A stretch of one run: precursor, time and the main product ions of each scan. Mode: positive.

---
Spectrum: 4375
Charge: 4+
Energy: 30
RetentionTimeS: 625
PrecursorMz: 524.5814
ions:
- [265.1646, 186]
- [243.1516, 294]
- [237.0760, 270]
- [229.6519, 215]
- [221.1386, 635]
- [199.1253, 397]
- [193.0496, 241]
- [177.1122, 1000]
- [155.0990, 188]
- [146.0937, 152]

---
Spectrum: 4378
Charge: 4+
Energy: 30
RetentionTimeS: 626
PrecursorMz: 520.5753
ions:
- [265.1648, 179]
- [243.1517, 280]
- [237.0760, 301]
- [229.6520, 142]
- [221.1386, 620]
- [199.1253, 397]
- [193.0494, 136]
- [177.1122, 1000]
- [155.0991, 241]
- [146.0938, 164]

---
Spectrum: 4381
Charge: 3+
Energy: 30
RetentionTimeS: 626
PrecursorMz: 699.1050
ions:
- [699.1068, 980]
- [694.0999, 352]
- [693.7648, 530]
- [693.4313, 723]
- [273.6777, 262]
- [251.6650, 284]
- [229.6521, 290]
- [221.1386, 561]
- [199.1253, 268]
- [177.1121, 1000]

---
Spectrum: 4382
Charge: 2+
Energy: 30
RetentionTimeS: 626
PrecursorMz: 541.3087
ions:
- [828.5165, 83]
- [237.0759, 774]
- [221.1385, 86]
- [193.0496, 1000]
- [177.1122, 160]
- [149.0235, 246]
- [133.0859, 475]
- [110.0363, 112]
- [89.0598, 799]
- [87.0442, 161]

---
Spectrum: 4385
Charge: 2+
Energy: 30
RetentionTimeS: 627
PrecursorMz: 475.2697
ions:
- [458.2444, 170]
- [369.1551, 151]
- [325.1283, 224]
- [281.1020, 273]
- [237.0757, 122]
- [193.0495, 259]
- [133.0859, 312]
- [110.0362, 1000]
- [89.0598, 684]
- [88.0233, 137]

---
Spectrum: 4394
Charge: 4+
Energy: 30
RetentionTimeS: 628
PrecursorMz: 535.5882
ions:
- [273.6779, 115]
- [265.1649, 202]
- [251.6650, 140]
- [243.1518, 286]
- [229.6520, 206]
- [221.1386, 625]
- [207.6389, 112]
- [199.1253, 412]
- [177.1122, 1000]
- [155.0991, 219]

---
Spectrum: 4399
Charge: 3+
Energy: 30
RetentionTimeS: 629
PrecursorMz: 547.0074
ions:
- [265.1649, 91]
- [251.6649, 97]
- [243.1517, 136]
- [229.6521, 113]
- [221.1385, 279]
- [205.1074, 109]
- [199.1253, 181]
- [177.1122, 503]
- [133.0859, 1000]
- [124.0807, 105]

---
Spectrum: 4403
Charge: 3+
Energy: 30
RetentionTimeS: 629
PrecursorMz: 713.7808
ions:
- [713.7824, 929]
- [708.7754, 408]
- [708.4405, 626]
- [708.1068, 830]
- [251.6653, 330]
- [243.1518, 258]
- [229.6520, 268]
- [221.1388, 521]
- [199.1255, 248]
- [177.1123, 1000]

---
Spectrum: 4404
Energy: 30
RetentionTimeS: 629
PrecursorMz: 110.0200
ions:
- [100.4629, 134]
- [97.4251, 524]
- [83.5903, 113]
- [78.7178, 109]
- [67.8970, 1000]
- [63.2755, 95]
- [51.2371, 116]

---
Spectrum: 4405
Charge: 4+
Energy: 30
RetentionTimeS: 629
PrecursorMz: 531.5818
ions:
- [265.1648, 199]
- [243.1517, 275]
- [237.0760, 636]
- [229.6519, 187]
- [221.1387, 670]
- [199.1254, 383]
- [193.0496, 227]
- [177.1122, 1000]
- [155.0991, 229]
- [146.0939, 149]

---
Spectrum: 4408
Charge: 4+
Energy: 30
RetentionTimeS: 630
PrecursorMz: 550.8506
ions:
- [542.5886, 159]
- [273.6782, 143]
- [265.1647, 169]
- [251.6647, 200]
- [243.1516, 270]
- [229.6521, 216]
- [221.1387, 596]
- [199.1254, 385]
- [177.1122, 1000]
- [155.0991, 194]

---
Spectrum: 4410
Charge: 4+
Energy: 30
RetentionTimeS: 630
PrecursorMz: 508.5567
ions:
- [283.1739, 136]
- [243.1517, 150]
- [237.0760, 767]
- [221.1386, 522]
- [199.1253, 401]
- [193.0496, 516]
- [177.1123, 1000]
- [175.0969, 172]
- [155.0990, 215]
- [146.0939, 250]

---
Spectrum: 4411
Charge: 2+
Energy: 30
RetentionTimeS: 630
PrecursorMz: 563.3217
ions:
- [554.8079, 99]
- [238.0795, 90]
- [237.0759, 938]
- [193.0495, 1000]
- [177.1121, 148]
- [149.0234, 250]
- [133.0858, 403]
- [110.0362, 159]
- [89.0598, 704]
- [87.0442, 179]

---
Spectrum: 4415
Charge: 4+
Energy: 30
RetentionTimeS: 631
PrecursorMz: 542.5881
ions:
- [265.1650, 219]
- [251.6648, 130]
- [243.1518, 281]
- [237.0761, 260]
- [229.6522, 171]
- [221.6406, 127]
- [221.1388, 610]
- [199.1255, 432]
- [177.1123, 1000]
- [155.0991, 214]

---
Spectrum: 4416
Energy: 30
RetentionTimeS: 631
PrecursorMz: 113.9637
ions:
- [102.6308, 96]
- [97.4273, 310]
- [97.4209, 242]
- [84.2631, 103]
- [83.3371, 103]
- [70.3895, 107]
- [67.8879, 1000]

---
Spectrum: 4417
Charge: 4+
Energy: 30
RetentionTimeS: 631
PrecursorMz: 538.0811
ions:
- [283.1756, 107]
- [265.1648, 181]
- [243.1519, 270]
- [221.6406, 95]
- [221.1387, 629]
- [199.1255, 456]
- [177.1124, 1000]
- [175.0968, 94]
- [168.1070, 122]
- [155.0992, 238]

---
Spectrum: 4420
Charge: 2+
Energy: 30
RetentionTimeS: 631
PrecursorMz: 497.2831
ions:
- [369.1549, 148]
- [325.1285, 183]
- [281.1023, 225]
- [237.0760, 131]
- [193.0497, 212]
- [133.0860, 376]
- [110.0363, 1000]
- [89.0598, 714]
- [88.0233, 138]
- [87.0442, 133]

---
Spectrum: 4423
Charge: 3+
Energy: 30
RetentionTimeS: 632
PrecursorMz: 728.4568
ions:
- [728.4573, 836]
- [723.4481, 383]
- [723.1163, 785]
- [722.7823, 551]
- [251.6647, 289]
- [243.1520, 230]
- [229.6525, 226]
- [221.1387, 528]
- [199.1258, 247]
- [177.1122, 1000]

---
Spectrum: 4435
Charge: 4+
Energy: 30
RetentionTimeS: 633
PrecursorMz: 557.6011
ions:
- [273.6782, 152]
- [265.1647, 203]
- [251.6647, 184]
- [243.1517, 333]
- [229.6517, 200]
- [221.6404, 131]
- [221.1387, 609]
- [199.1254, 385]
- [177.1122, 1000]
- [155.0991, 195]

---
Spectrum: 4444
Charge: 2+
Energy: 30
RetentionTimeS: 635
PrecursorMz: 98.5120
ions:
- [113.9639, 123]
- [96.0090, 115]
- [87.0042, 284]
- [81.0701, 1000]
- [79.0546, 293]
- [72.9376, 159]
- [70.0657, 165]
- [67.8685, 647]
- [57.9355, 138]
- [55.0548, 194]

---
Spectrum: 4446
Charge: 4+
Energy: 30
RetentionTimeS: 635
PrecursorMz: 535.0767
ions:
- [265.1651, 181]
- [251.6644, 122]
- [243.1518, 224]
- [221.1385, 506]
- [199.1252, 337]
- [191.0911, 105]
- [177.1122, 1000]
- [175.0965, 187]
- [168.1070, 137]
- [155.0991, 217]

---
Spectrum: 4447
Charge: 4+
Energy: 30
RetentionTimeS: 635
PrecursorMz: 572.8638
ions:
- [568.8584, 251]
- [564.6022, 248]
- [273.6781, 182]
- [265.1646, 195]
- [251.6649, 248]
- [243.1513, 272]
- [229.6519, 217]
- [221.1386, 630]
- [199.1253, 335]
- [177.1121, 1000]

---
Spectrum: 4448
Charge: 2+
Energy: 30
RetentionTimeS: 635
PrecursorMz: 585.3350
ions:
- [916.5688, 77]
- [576.8212, 90]
- [237.0758, 810]
- [193.0495, 1000]
- [177.1121, 142]
- [149.0234, 245]
- [133.0859, 419]
- [110.0362, 142]
- [89.0598, 633]
- [87.0442, 151]

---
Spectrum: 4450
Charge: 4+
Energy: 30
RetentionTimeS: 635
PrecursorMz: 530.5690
ions:
- [265.1647, 181]
- [243.1510, 200]
- [237.0759, 708]
- [221.1386, 541]
- [199.1253, 364]
- [193.0496, 323]
- [177.1122, 1000]
- [175.0968, 177]
- [155.0991, 229]
- [146.0940, 220]

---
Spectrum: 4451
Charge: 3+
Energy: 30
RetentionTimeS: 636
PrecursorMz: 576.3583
ions:
- [561.3522, 132]
- [243.1516, 120]
- [237.0759, 394]
- [229.6519, 109]
- [221.1385, 239]
- [199.1252, 156]
- [193.0495, 467]
- [177.1121, 483]
- [149.0234, 126]
- [133.0859, 1000]

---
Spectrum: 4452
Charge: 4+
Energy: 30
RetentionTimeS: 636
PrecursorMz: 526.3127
ions:
- [295.0813, 537]
- [281.1025, 472]
- [251.0551, 417]
- [237.0758, 770]
- [221.1384, 462]
- [199.1252, 373]
- [193.0497, 676]
- [177.1122, 1000]
- [149.0234, 268]
- [146.0939, 310]

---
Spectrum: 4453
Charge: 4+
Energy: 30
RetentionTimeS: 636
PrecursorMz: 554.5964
ions:
- [281.1022, 400]
- [265.1649, 161]
- [243.1515, 215]
- [237.0759, 682]
- [229.6518, 160]
- [221.1386, 553]
- [199.1253, 385]
- [193.0497, 302]
- [177.1122, 1000]
- [155.0991, 227]

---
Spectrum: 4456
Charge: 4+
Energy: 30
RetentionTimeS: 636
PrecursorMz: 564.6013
ions:
- [270.8403, 112]
- [265.1646, 209]
- [251.6645, 140]
- [243.1516, 307]
- [237.0757, 126]
- [229.6517, 145]
- [221.1385, 650]
- [199.1252, 446]
- [177.1121, 1000]
- [155.0990, 232]

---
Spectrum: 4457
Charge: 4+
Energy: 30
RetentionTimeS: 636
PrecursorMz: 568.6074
ions:
- [265.1646, 162]
- [251.6646, 215]
- [243.1514, 286]
- [237.0759, 822]
- [229.6517, 185]
- [221.1386, 647]
- [207.6385, 137]
- [199.1252, 379]
- [193.0496, 472]
- [177.1121, 1000]

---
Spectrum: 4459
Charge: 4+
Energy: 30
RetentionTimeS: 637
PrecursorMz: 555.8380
ions:
- [283.1753, 146]
- [265.1643, 112]
- [243.1516, 166]
- [221.1385, 477]
- [199.6270, 103]
- [199.1253, 423]
- [177.1122, 1000]
- [175.0965, 98]
- [168.1069, 153]
- [155.0991, 285]

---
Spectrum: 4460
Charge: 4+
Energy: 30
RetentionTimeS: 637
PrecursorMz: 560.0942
ions:
- [283.1755, 107]
- [265.1648, 174]
- [243.1516, 293]
- [221.6402, 129]
- [221.1386, 598]
- [199.1253, 472]
- [177.1121, 1000]
- [175.0965, 95]
- [168.1069, 107]
- [155.0991, 250]

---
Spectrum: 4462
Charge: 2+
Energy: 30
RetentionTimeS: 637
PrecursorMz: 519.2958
ions:
- [325.1284, 178]
- [281.1021, 246]
- [237.0758, 139]
- [193.0495, 243]
- [177.1122, 156]
- [133.0858, 441]
- [110.0362, 1000]
- [89.0597, 822]
- [88.0232, 154]
- [87.0441, 182]

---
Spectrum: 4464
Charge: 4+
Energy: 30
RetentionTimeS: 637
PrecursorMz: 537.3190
ions:
- [283.1759, 112]
- [265.1646, 109]
- [243.1518, 170]
- [221.1386, 474]
- [199.1252, 353]
- [190.1198, 90]
- [177.1121, 1000]
- [175.0966, 164]
- [168.1067, 178]
- [155.0990, 234]

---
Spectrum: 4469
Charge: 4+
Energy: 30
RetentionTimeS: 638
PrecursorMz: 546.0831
ions:
- [325.1283, 285]
- [281.1022, 249]
- [265.1642, 193]
- [243.1512, 246]
- [237.0758, 381]
- [221.1385, 529]
- [199.1252, 291]
- [193.0496, 252]
- [177.1122, 1000]
- [175.0965, 203]

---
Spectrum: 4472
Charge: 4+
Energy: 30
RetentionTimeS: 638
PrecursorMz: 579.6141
ions:
- [285.5156, 118]
- [273.6776, 139]
- [270.8402, 115]
- [265.1650, 189]
- [251.6649, 194]
- [243.1515, 261]
- [229.6521, 191]
- [221.1386, 601]
- [199.1254, 342]
- [177.1122, 1000]

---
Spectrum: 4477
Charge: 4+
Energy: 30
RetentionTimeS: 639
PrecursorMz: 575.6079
ions:
- [283.1751, 123]
- [265.1645, 211]
- [251.6647, 185]
- [243.1516, 274]
- [237.0759, 299]
- [229.6519, 188]
- [221.1386, 640]
- [199.1252, 477]
- [193.0495, 141]
- [177.1121, 1000]

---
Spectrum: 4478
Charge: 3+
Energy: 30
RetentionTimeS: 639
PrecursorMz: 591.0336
ions:
- [591.0352, 118]
- [237.0759, 165]
- [229.6517, 124]
- [221.1386, 254]
- [205.1072, 114]
- [199.1252, 151]
- [193.0495, 192]
- [177.1121, 501]
- [133.0859, 1000]
- [124.0806, 115]

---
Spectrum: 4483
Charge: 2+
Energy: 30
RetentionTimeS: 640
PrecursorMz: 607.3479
ions:
- [607.3490, 99]
- [598.8353, 110]
- [237.0758, 872]
- [193.0495, 1000]
- [177.1122, 125]
- [149.0234, 224]
- [133.0858, 382]
- [110.0362, 174]
- [89.0598, 577]
- [87.0441, 127]

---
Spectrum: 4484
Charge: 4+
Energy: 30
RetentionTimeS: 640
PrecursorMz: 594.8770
ions:
- [591.1237, 202]
- [590.8710, 298]
- [590.6215, 187]
- [586.6150, 229]
- [251.6649, 246]
- [243.1515, 291]
- [229.6519, 240]
- [221.1386, 608]
- [199.1253, 364]
- [177.1122, 1000]

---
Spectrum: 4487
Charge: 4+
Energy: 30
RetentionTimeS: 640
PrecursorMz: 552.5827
ions:
- [265.1649, 161]
- [243.1518, 208]
- [237.0762, 720]
- [221.1387, 590]
- [199.1255, 378]
- [193.0498, 282]
- [177.1123, 1000]
- [175.0968, 187]
- [168.1069, 154]
- [155.0993, 237]

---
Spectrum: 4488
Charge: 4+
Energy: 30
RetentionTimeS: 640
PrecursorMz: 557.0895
ions:
- [265.1651, 136]
- [243.1524, 162]
- [235.1176, 135]
- [229.6523, 121]
- [221.1386, 478]
- [199.1255, 379]
- [177.1123, 1000]
- [175.0969, 172]
- [168.1068, 129]
- [155.0993, 183]

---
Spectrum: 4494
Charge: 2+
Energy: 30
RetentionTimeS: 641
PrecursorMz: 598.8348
ions:
- [238.0794, 91]
- [237.0760, 1000]
- [221.1387, 82]
- [193.0497, 431]
- [177.1122, 168]
- [149.0235, 132]
- [133.0860, 415]
- [110.0363, 191]
- [89.0598, 604]
- [87.0442, 164]

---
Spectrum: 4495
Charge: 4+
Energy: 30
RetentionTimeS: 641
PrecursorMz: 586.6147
ions:
- [265.1649, 196]
- [251.6648, 170]
- [243.1518, 293]
- [237.0760, 140]
- [229.6520, 197]
- [221.1388, 618]
- [199.1255, 385]
- [177.1123, 1000]
- [175.0967, 120]
- [168.1070, 113]

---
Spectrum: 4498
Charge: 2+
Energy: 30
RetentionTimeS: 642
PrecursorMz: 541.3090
ions:
- [532.7963, 157]
- [325.1284, 184]
- [281.1023, 268]
- [193.0496, 261]
- [177.1122, 205]
- [133.0859, 567]
- [110.0363, 970]
- [103.0390, 190]
- [89.0598, 1000]
- [87.0442, 255]

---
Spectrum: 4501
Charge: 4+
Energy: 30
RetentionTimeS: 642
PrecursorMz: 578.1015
ions:
- [283.1754, 121]
- [265.1646, 108]
- [243.1519, 198]
- [237.0762, 102]
- [221.6405, 96]
- [221.1388, 542]
- [199.1255, 390]
- [177.1123, 1000]
- [175.0968, 100]
- [168.1071, 163]

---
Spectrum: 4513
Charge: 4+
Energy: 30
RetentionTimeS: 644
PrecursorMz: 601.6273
ions:
- [273.6779, 170]
- [270.8404, 124]
- [265.1644, 175]
- [251.6649, 248]
- [243.1518, 235]
- [229.6519, 241]
- [221.1387, 568]
- [207.6389, 133]
- [199.1255, 309]
- [177.1121, 1000]

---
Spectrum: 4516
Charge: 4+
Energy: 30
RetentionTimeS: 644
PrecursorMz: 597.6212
ions:
- [270.8405, 124]
- [265.1645, 200]
- [251.6649, 200]
- [243.1515, 321]
- [237.0757, 135]
- [229.6519, 147]
- [221.1386, 646]
- [207.6389, 137]
- [199.1254, 369]
- [177.1122, 1000]

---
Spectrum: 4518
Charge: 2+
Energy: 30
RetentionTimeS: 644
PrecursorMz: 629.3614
ions:
- [629.3622, 114]
- [620.8483, 102]
- [237.0759, 1000]
- [193.0496, 696]
- [177.1122, 112]
- [149.0235, 192]
- [133.0859, 347]
- [110.0363, 190]
- [89.0598, 509]
- [87.0442, 108]

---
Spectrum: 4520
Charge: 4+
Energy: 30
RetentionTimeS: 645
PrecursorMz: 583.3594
ions:
- [265.1648, 160]
- [251.6649, 197]
- [243.1518, 245]
- [237.0761, 784]
- [229.6518, 166]
- [221.1387, 556]
- [199.1253, 283]
- [193.0498, 304]
- [177.1122, 1000]
- [175.0966, 123]

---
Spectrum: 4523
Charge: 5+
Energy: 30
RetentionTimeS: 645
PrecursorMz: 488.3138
ions:
- [349.2029, 159]
- [273.6778, 107]
- [265.1649, 155]
- [243.1518, 189]
- [237.0763, 155]
- [229.6524, 118]
- [221.1387, 423]
- [199.1252, 349]
- [177.1122, 1000]
- [168.1070, 114]

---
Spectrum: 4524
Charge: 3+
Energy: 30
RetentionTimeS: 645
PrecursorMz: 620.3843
ions:
- [620.3854, 190]
- [614.7109, 112]
- [237.0759, 1000]
- [229.6519, 101]
- [221.1386, 213]
- [199.1254, 119]
- [193.0496, 400]
- [177.1121, 393]
- [149.0234, 159]
- [133.0859, 805]

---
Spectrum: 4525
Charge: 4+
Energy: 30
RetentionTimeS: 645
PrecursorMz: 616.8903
ions:
- [613.1352, 274]
- [612.8848, 503]
- [612.6348, 292]
- [608.6287, 258]
- [251.6649, 217]
- [243.1518, 236]
- [229.6519, 237]
- [221.1386, 556]
- [199.1253, 314]
- [177.1121, 1000]

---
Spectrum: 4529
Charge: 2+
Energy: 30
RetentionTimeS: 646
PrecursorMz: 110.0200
ions:
- [171.0807, 154]
- [119.1462, 149]
- [97.4233, 671]
- [67.8181, 600]
- [67.8141, 1000]
- [55.5807, 136]
- [53.1983, 171]

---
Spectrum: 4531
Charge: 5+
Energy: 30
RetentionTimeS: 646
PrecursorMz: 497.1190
ions:
- [490.5072, 100]
- [300.1922, 107]
- [283.1759, 111]
- [265.1651, 132]
- [251.6649, 132]
- [243.1519, 198]
- [229.6526, 136]
- [221.1387, 533]
- [199.1255, 370]
- [177.1123, 1000]

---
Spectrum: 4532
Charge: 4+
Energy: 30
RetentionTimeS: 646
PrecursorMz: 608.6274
ions:
- [484.2449, 269]
- [303.1707, 487]
- [265.1649, 157]
- [251.6648, 159]
- [243.1516, 263]
- [229.6519, 170]
- [221.1387, 607]
- [199.1254, 370]
- [180.1019, 695]
- [177.1122, 1000]

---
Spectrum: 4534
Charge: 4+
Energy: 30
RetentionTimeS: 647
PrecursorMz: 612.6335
ions:
- [265.1644, 123]
- [251.6650, 124]
- [243.1514, 158]
- [238.0793, 129]
- [237.0760, 1000]
- [229.6521, 141]
- [221.1387, 412]
- [199.1253, 237]
- [193.0496, 298]
- [177.1122, 669]

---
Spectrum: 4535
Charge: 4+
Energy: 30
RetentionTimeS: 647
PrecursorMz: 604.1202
ions:
- [283.1754, 121]
- [265.1649, 215]
- [243.1516, 279]
- [221.6401, 125]
- [221.1387, 612]
- [199.6270, 104]
- [199.1254, 502]
- [177.1122, 1000]
- [175.0964, 114]
- [168.1068, 126]

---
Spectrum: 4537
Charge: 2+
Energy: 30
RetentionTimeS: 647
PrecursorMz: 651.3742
ions:
- [651.3754, 207]
- [642.8611, 135]
- [281.1023, 81]
- [237.0759, 777]
- [194.0528, 69]
- [193.0495, 1000]
- [177.1120, 122]
- [149.0234, 242]
- [133.0859, 362]
- [110.0362, 182]

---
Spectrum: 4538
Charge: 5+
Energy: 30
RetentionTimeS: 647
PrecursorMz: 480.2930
ions:
- [327.2018, 100]
- [283.1753, 105]
- [265.1641, 113]
- [243.1518, 134]
- [221.1387, 522]
- [199.6272, 77]
- [199.1254, 349]
- [178.1157, 75]
- [177.1122, 1000]
- [168.1069, 130]

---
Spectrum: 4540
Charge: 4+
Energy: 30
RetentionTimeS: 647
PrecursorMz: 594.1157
ions:
- [273.6776, 115]
- [251.6650, 137]
- [243.1518, 238]
- [229.6523, 137]
- [221.1388, 524]
- [207.6390, 114]
- [199.1252, 262]
- [177.1122, 1000]
- [175.0964, 150]
- [168.1066, 126]

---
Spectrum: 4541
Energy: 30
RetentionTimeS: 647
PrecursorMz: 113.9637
ions:
- [97.4278, 258]
- [97.4215, 262]
- [92.3065, 182]
- [87.4040, 174]
- [77.8106, 166]
- [75.4615, 171]
- [68.0949, 183]
- [68.0652, 1000]
- [68.0613, 360]
- [65.4293, 162]

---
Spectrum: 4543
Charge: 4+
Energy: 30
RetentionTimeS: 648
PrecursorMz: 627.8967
ions:
- [624.1412, 350]
- [623.8919, 533]
- [623.6406, 320]
- [619.6339, 234]
- [243.1516, 262]
- [237.0759, 368]
- [229.6518, 249]
- [221.1387, 581]
- [199.1253, 326]
- [177.1122, 1000]

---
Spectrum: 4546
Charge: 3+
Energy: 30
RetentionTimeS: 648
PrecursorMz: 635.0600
ions:
- [635.0613, 215]
- [629.7192, 146]
- [243.1516, 137]
- [237.0759, 440]
- [221.1386, 290]
- [205.1072, 127]
- [199.1252, 135]
- [193.0497, 258]
- [177.1122, 528]
- [133.0859, 1000]

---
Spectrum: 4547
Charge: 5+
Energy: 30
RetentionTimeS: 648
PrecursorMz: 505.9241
ions:
- [499.3150, 92]
- [283.1751, 109]
- [273.6783, 96]
- [265.1644, 152]
- [251.6648, 129]
- [243.1517, 230]
- [229.6518, 128]
- [221.1387, 538]
- [199.1254, 354]
- [177.1122, 1000]

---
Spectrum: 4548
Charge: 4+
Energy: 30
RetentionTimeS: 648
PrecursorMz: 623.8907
ions:
- [273.6779, 141]
- [265.1648, 203]
- [251.6651, 233]
- [243.1518, 293]
- [229.6521, 187]
- [221.1388, 647]
- [207.6390, 135]
- [199.1254, 370]
- [177.1123, 1000]
- [175.0965, 124]

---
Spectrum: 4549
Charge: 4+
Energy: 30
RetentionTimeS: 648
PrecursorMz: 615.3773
ions:
- [283.1751, 107]
- [265.1647, 182]
- [243.1519, 231]
- [238.0797, 199]
- [237.0761, 598]
- [221.1387, 581]
- [199.1254, 393]
- [193.0498, 299]
- [177.1123, 1000]
- [175.0966, 119]

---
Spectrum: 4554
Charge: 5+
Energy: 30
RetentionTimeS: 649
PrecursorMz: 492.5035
ions:
- [371.2289, 68]
- [327.2028, 92]
- [283.1748, 127]
- [265.1648, 148]
- [243.1518, 231]
- [221.6404, 94]
- [221.1388, 509]
- [199.1254, 424]
- [177.1123, 1000]
- [175.0965, 74]

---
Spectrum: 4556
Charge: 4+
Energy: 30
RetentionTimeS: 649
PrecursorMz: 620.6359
ions:
- [620.6353, 193]
- [616.6321, 193]
- [616.3802, 366]
- [243.1514, 190]
- [237.0760, 392]
- [229.6520, 203]
- [221.1387, 543]
- [199.1253, 289]
- [193.0494, 199]
- [177.1122, 1000]

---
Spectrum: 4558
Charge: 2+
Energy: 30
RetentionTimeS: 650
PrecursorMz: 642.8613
ions:
- [281.1023, 80]
- [238.0794, 86]
- [237.0760, 1000]
- [221.1385, 67]
- [193.0497, 367]
- [177.1123, 138]
- [149.0235, 134]
- [133.0860, 357]
- [110.0363, 215]
- [89.0598, 486]

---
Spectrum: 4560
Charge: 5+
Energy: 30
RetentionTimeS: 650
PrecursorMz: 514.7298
ions:
- [285.5160, 118]
- [273.6779, 151]
- [270.8410, 123]
- [265.1651, 187]
- [251.6648, 162]
- [243.1519, 216]
- [229.6521, 189]
- [221.1387, 601]
- [199.1255, 380]
- [177.1123, 1000]

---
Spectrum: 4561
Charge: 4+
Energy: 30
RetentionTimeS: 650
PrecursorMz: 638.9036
ions:
- [635.1484, 391]
- [634.8984, 619]
- [634.6487, 338]
- [273.6786, 187]
- [251.6650, 239]
- [243.1517, 241]
- [229.6520, 224]
- [221.1387, 570]
- [199.1254, 345]
- [177.1123, 1000]

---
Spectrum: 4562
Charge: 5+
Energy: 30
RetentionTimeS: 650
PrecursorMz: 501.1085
ions:
- [327.2014, 89]
- [283.1755, 114]
- [265.1650, 159]
- [243.1519, 218]
- [221.6408, 98]
- [221.1388, 560]
- [199.6272, 104]
- [199.1254, 378]
- [177.6140, 81]
- [177.1123, 1000]

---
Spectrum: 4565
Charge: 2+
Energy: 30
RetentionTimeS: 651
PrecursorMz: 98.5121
ions:
- [131.9745, 138]
- [113.9638, 148]
- [87.0042, 293]
- [81.0702, 1000]
- [79.0546, 269]
- [72.9377, 203]
- [70.0657, 197]
- [67.8223, 749]
- [57.9354, 152]
- [55.0548, 136]

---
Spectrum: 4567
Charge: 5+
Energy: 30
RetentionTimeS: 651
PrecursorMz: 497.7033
ions:
- [283.1759, 135]
- [265.1654, 108]
- [243.1518, 129]
- [221.6409, 89]
- [221.1386, 414]
- [199.6268, 83]
- [199.1254, 400]
- [190.1201, 83]
- [177.1122, 1000]
- [175.0965, 87]

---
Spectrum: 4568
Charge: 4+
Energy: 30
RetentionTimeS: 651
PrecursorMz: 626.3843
ions:
- [283.1749, 125]
- [265.1646, 217]
- [243.1515, 309]
- [229.6522, 100]
- [221.6407, 99]
- [221.1386, 640]
- [199.6270, 99]
- [199.1253, 482]
- [177.1122, 1000]
- [175.0963, 117]

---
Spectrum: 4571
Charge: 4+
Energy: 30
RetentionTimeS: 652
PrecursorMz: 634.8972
ions:
- [281.1024, 450]
- [265.1650, 188]
- [251.6650, 209]
- [243.1520, 246]
- [237.0762, 847]
- [229.6518, 216]
- [221.1387, 664]
- [199.1255, 295]
- [193.0497, 307]
- [177.1123, 1000]

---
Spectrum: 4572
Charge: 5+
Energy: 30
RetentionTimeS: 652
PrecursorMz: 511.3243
ions:
- [283.1747, 133]
- [273.6783, 165]
- [270.8394, 133]
- [265.1651, 259]
- [251.6659, 125]
- [243.1523, 331]
- [229.6522, 198]
- [221.1389, 591]
- [199.1255, 429]
- [177.1123, 1000]

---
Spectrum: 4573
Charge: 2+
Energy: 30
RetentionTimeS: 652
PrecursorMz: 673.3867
ions:
- [673.3886, 242]
- [664.8752, 115]
- [281.1024, 98]
- [238.0795, 82]
- [237.0760, 1000]
- [193.0497, 699]
- [177.1123, 118]
- [149.0235, 205]
- [133.0860, 352]
- [110.0363, 201]

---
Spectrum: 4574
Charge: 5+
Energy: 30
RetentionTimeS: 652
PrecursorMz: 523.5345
ions:
- [517.1265, 233]
- [516.9251, 310]
- [285.5160, 202]
- [273.6777, 220]
- [265.1652, 269]
- [251.6648, 352]
- [243.1519, 551]
- [229.6520, 308]
- [221.1388, 1000]
- [199.1255, 631]

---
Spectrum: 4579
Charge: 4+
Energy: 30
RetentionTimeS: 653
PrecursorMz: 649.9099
ions:
- [646.1544, 565]
- [645.9052, 1000]
- [645.6556, 561]
- [641.6487, 355]
- [251.6650, 359]
- [243.1517, 381]
- [237.0761, 409]
- [229.6520, 391]
- [221.1388, 935]
- [199.1254, 481]

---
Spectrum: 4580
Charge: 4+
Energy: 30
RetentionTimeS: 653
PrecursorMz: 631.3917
ions:
- [631.3941, 231]
- [627.6373, 289]
- [627.3864, 418]
- [627.1361, 274]
- [251.6645, 194]
- [243.1516, 212]
- [229.6523, 171]
- [221.1385, 503]
- [199.1253, 325]
- [177.1121, 1000]

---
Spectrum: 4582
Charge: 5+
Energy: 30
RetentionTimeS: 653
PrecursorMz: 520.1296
ions:
- [285.5161, 249]
- [273.6781, 235]
- [270.8400, 205]
- [265.1650, 322]
- [251.6649, 314]
- [243.1518, 486]
- [229.6521, 323]
- [221.1385, 1000]
- [207.6388, 184]
- [199.1251, 633]

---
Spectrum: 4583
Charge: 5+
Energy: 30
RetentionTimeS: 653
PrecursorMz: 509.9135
ions:
- [415.2551, 82]
- [327.2020, 82]
- [283.1756, 112]
- [265.1646, 180]
- [243.1517, 220]
- [221.1385, 530]
- [199.6273, 82]
- [199.1253, 397]
- [177.1121, 1000]
- [175.0964, 80]

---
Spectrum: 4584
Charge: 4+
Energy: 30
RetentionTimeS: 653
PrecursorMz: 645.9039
ions:
- [283.1755, 113]
- [273.6777, 135]
- [265.1649, 150]
- [251.6645, 196]
- [243.1515, 197]
- [229.6518, 195]
- [221.1386, 514]
- [207.6390, 118]
- [199.1252, 306]
- [177.1122, 1000]

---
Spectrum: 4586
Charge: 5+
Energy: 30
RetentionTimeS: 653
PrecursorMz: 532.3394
ions:
- [525.9312, 199]
- [525.7302, 255]
- [285.5157, 221]
- [273.6777, 225]
- [265.1649, 286]
- [251.6649, 269]
- [243.1518, 440]
- [229.6521, 233]
- [221.1386, 1000]
- [199.1252, 690]

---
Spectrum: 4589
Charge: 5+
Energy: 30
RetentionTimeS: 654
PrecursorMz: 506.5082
ions:
- [490.2366, 72]
- [489.2341, 232]
- [283.1754, 55]
- [243.1517, 69]
- [221.1386, 246]
- [208.0688, 107]
- [207.0654, 1000]
- [199.1253, 211]
- [177.1121, 448]
- [175.0967, 51]

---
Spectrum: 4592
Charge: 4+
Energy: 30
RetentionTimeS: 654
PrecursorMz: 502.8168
ions:
- [243.6501, 182]
- [243.1519, 192]
- [229.6519, 135]
- [221.1385, 469]
- [205.1077, 161]
- [199.1256, 314]
- [177.1121, 1000]
- [175.0963, 128]
- [155.0992, 172]
- [146.0937, 161]

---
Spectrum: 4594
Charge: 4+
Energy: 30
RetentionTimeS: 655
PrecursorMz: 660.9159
ions:
- [660.9212, 328]
- [657.1608, 644]
- [656.9113, 1000]
- [656.6618, 518]
- [273.6780, 255]
- [251.6649, 310]
- [243.1518, 296]
- [229.6521, 275]
- [221.1387, 746]
- [199.1255, 481]

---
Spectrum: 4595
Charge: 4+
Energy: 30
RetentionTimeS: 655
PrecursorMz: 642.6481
ions:
- [642.6497, 403]
- [638.6434, 301]
- [638.3940, 501]
- [638.1447, 290]
- [243.1517, 219]
- [237.0761, 250]
- [221.1388, 474]
- [199.1254, 245]
- [193.0498, 200]
- [177.1123, 1000]

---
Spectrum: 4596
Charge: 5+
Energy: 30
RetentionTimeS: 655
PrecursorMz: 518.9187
ions:
- [371.2284, 139]
- [327.2015, 165]
- [283.1751, 207]
- [265.1649, 285]
- [243.1518, 388]
- [221.6410, 137]
- [221.1388, 1000]
- [199.1254, 723]
- [190.1201, 197]
- [178.1157, 141]

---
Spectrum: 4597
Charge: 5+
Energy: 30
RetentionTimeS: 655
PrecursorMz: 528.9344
ions:
- [283.1757, 214]
- [273.6784, 250]
- [270.8416, 199]
- [265.1649, 349]
- [251.6647, 307]
- [243.1517, 418]
- [229.6521, 333]
- [221.1388, 1000]
- [207.6389, 191]
- [199.1256, 615]

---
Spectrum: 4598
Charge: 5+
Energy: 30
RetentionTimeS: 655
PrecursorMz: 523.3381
ions:
- [523.3391, 732]
- [505.3279, 503]
- [487.3170, 674]
- [469.3066, 1000]
- [452.2795, 296]
- [337.2532, 933]
- [319.2426, 294]
- [243.1519, 194]
- [221.1386, 498]
- [199.1257, 282]

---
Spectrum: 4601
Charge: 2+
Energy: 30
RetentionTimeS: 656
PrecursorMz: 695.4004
ions:
- [695.4015, 247]
- [686.8881, 117]
- [281.1022, 90]
- [238.0793, 92]
- [237.0760, 1000]
- [193.0497, 508]
- [177.1122, 105]
- [149.0235, 163]
- [133.0859, 319]
- [110.0363, 201]

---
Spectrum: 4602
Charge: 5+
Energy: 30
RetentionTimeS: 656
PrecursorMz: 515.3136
ions:
- [415.2541, 72]
- [327.2021, 86]
- [283.1755, 112]
- [265.1652, 107]
- [243.1516, 183]
- [221.6400, 85]
- [221.1386, 456]
- [199.6271, 100]
- [199.1253, 381]
- [177.1122, 1000]

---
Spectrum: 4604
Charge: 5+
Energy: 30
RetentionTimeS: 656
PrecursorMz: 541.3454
ions:
- [534.7366, 210]
- [534.5353, 320]
- [534.3353, 198]
- [273.6779, 204]
- [265.1646, 268]
- [251.6649, 301]
- [243.1517, 319]
- [229.6520, 305]
- [221.1386, 1000]
- [199.1253, 635]

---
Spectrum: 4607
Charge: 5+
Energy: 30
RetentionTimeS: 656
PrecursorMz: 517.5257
ions:
- [283.1761, 201]
- [265.1647, 265]
- [251.6659, 241]
- [243.1509, 378]
- [237.0765, 174]
- [229.6519, 166]
- [221.6408, 158]
- [221.1386, 1000]
- [199.1252, 671]
- [190.1206, 174]

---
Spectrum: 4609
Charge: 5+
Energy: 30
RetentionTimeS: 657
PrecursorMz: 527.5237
ions:
- [371.2284, 130]
- [327.2021, 139]
- [283.1756, 193]
- [265.1647, 341]
- [243.1518, 416]
- [229.6525, 148]
- [221.6405, 178]
- [221.1387, 1000]
- [199.1253, 786]
- [190.1200, 166]

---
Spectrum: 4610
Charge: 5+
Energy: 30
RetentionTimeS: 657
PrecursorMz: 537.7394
ions:
- [520.3463, 292]
- [519.3433, 699]
- [502.3362, 270]
- [501.3324, 604]
- [484.3248, 432]
- [483.3221, 1000]
- [337.2530, 820]
- [319.2422, 330]
- [221.1386, 646]
- [199.1254, 434]

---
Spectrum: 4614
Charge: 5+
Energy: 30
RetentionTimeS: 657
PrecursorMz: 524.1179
ions:
- [371.2276, 137]
- [327.2018, 184]
- [283.1751, 293]
- [265.1646, 241]
- [243.1518, 458]
- [221.6407, 195]
- [221.1386, 1000]
- [199.6270, 171]
- [199.1253, 857]
- [190.1198, 166]

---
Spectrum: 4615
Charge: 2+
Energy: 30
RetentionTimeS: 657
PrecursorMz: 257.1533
ions:
- [168.6123, 284]
- [162.1127, 558]
- [154.5965, 249]
- [147.5887, 339]
- [95.0854, 297]
- [88.0394, 319]
- [85.0286, 1000]
- [81.0701, 307]
- [69.0704, 271]
- [60.0814, 293]

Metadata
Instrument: Thermo Scientific Q Exactive Plus
Accession: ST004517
